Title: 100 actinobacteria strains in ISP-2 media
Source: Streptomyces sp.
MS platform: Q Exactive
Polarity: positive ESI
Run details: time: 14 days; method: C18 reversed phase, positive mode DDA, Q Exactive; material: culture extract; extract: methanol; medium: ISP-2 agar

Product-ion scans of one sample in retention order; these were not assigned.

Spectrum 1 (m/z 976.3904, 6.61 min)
368.0741,"15"
314.2766,"7"
313.2736,"100"
261.0369,"9"
243.0264,"8"
225.0158,"4"
144.0655,"11"
126.0549,"75"
109.0284,"5"
108.0443,"11"

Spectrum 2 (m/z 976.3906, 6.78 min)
368.0741,"15"
314.2773,"4"
313.2736,"53"
261.0369,"15"
243.0264,"8"
225.0157,"5"
144.0655,"16"
126.0549,"100"
109.0284,"8"
108.0443,"15"

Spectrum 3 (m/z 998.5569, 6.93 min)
440.2769,"11"
422.2664,"17"
379.2243,"13"
300.2614,"12"
299.2579,"100"
268.2636,"5"
198.0522,"2"
155.0102,"2"
123.0804,"3"
123.0413,"2"

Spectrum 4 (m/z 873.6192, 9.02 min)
496.3395,"4"
482.3237,"4"
456.3160,"13"
455.3364,"2"
455.3130,"100"
442.3010,"14"
441.3295,"1"
441.2974,"98"
315.1560,"3"
123.0416,"1"

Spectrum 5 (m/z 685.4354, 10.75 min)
685.4335,"100"
267.1200,"4"
240.9672,"13"
226.9515,"53"
209.0781,"5"
164.0079,"6"
158.9639,"10"
137.0570,"6"
123.0418,"15"
120.9660,"4"
